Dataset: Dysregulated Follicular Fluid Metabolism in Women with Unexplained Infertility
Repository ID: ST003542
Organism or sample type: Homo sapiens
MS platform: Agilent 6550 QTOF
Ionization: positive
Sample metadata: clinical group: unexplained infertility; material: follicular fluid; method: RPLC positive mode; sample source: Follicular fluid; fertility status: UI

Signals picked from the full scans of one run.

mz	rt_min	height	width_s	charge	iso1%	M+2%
528.3300	7.77	3.4e3	40	-	-	-
311.1261	7.77	3.1e3	20	-	-	-
366.1420	7.77	3.1e3	44	-	-	-
283.1720	7.77	2.8e3	17	-	-	-
447.3072	7.84	1.3e4	37	-	-	-
596.3697	7.84	9.6e3	31	1	36	-
415.2607	7.84	8.5e3	24	-	-	-
478.2413	7.84	7.8e3	55	1	39	-
423.2701	7.84	7.7e3	18	-	-	-
457.3240	7.84	6.3e3	81	-	-	-
446.3045	7.84	6.2e3	78	-	-	-
453.1944	7.84	5.3e3	31	-	-	-
436.2999	7.84	5.0e3	48	-	-	-
280.2589	7.84	4.7e3	28	-	-	-
409.2554	7.84	4.0e3	57	-	-	-
239.1976	7.84	3.6e3	54	-	-	-
573.2995	7.90	1.0e4	31	1	32	-
379.2987	7.90	1.0e4	61	-	-	-
418.3136	7.90	7.6e3	59	-	-	-
218.0765	7.90	7.1e3	18	-	-	-
268.2614	7.90	6.9e3	71	-	-	-
172.1146	7.90	6.8e3	48	-	-	-
255.2281	7.90	5.9e3	21	-	-	-
490.3463	7.90	4.7e3	38	-	-	-
337.1410	7.90	4.3e3	21	-	-	-
401.0856	7.90	4.2e3	27	-	-	-
415.0392	7.90	3.5e3	17	-	-	-
492.3612	7.90	3.4e3	14	-	-	-
391.2429	7.90	3.1e3	49	-	-	-
506.0291	7.90	3.0e3	45	-	-	-
445.2921	7.95	1.6e4	38	-	-	-
272.2564	7.95	1.4e4	35	-	-	-
400.3028	7.95	7.0e3	41	-	-	-
462.3359	7.95	7.0e3	64	-	-	-
301.2143	7.95	6.2e3	41	-	-	-
308.2266	7.95	5.6e3	116	-	-	-
552.4066	7.95	5.1e3	24	-	-	-
435.2845	7.95	4.7e3	48	-	-	-
401.2858	7.95	4.6e3	27	-	-	-
557.3602	7.95	3.7e3	14	-	-	-
539.2967	7.95	3.6e3	18	-	-	-
382.2921	7.95	3.6e3	52	-	-	-
353.9828	7.95	3.2e3	38	-	-	-
135.0437	7.95	2.8e3	48	-	-	-
436.7722	8.01	1.3e4	13	-	-	-
476.3662	8.01	1.0e4	34	-	-	-
328.2801	8.01	5.9e3	65	-	-	-
319.2230	8.07	1.6e4	54	1	26	-
267.2297	8.07	1.5e4	45	-	-	-
383.2742	8.07	1.4e4	65	-	-	-
617.3254	8.07	1.2e4	31	1	40	-
243.1727	8.07	9.8e3	45	-	-	-
438.3166	8.07	8.5e3	41	-	-	-
269.1880	8.07	8.0e3	41	-	-	-
286.2716	8.07	7.4e3	45	-	-	-
262.2228	8.07	4.1e3	80	-	-	-
343.2227	8.07	4.0e3	27	-	-	-
458.7854	8.12	1.6e4	10	2	61	-
352.2497	8.12	1.3e4	54	-	-	-
259.2037	8.12	1.1e4	132	-	-	-
433.3271	8.12	1.0e4	71	-	-	-
467.2992	8.12	8.3e3	13	-	-	-
193.1573	8.12	6.6e3	210	-	-	-
384.2019	8.12	5.6e3	21	-	-	-
434.3328	8.12	4.9e3	38	-	-	-
596.4318	8.12	4.7e3	18	-	-	-
405.2585	8.12	3.7e3	17	-	-	-
354.9894	8.12	3.5e3	13	-	-	-
371.0984	8.12	3.1e3	14	-	-	-
217.1934	8.18	1.4e4	54	-	-	-
379.2467	8.18	1.1e4	64	-	-	-
490.2880	8.18	7.2e3	34	-	-	-
298.2711	8.18	6.0e3	28	-	-	-
404.2971	8.18	5.0e3	72	-	-	-
250.2197	8.18	4.0e3	20	-	-	-
424.3241	8.18	3.2e3	13	-	-	-
462.3894	8.24	1.5e4	37	1	32	-
472.2858	8.24	1.4e4	14	-	-	-
661.3513	8.24	1.4e4	27	1	39	-
331.2822	8.24	9.6e3	37	-	-	-
303.2301	8.24	8.1e3	81	-	-	-
430.3104	8.24	7.0e3	90	-	-	-
348.3059	8.24	6.7e3	34	-	-	-
251.2347	8.24	6.4e3	43	-	-	-
183.1367	8.24	6.0e3	46	-	-	-
474.3429	8.24	5.7e3	46	-	-	-
231.2089	8.24	5.3e3	77	-	-	-
363.2475	8.24	5.3e3	74	-	-	-
640.4565	8.24	4.5e3	18	-	-	-
426.2125	8.24	3.3e3	17	-	-	-
381.3118	8.29	1.1e4	43	-	-	-
437.2980	8.29	1.1e4	40	-	-	-
256.2980	8.29	1.1e4	33	-	-	-
444.3312	8.29	1.0e4	53	-	-	-
253.1925	8.29	9.6e3	106	-	-	-
384.3081	8.29	8.7e3	66	-	-	-
481.3060	8.29	7.9e3	27	-	-	-
411.2852	8.29	7.9e3	47	-	-	-
427.2935	8.29	6.3e3	30	-	-	-
492.3058	8.29	5.8e3	39	-	-	-
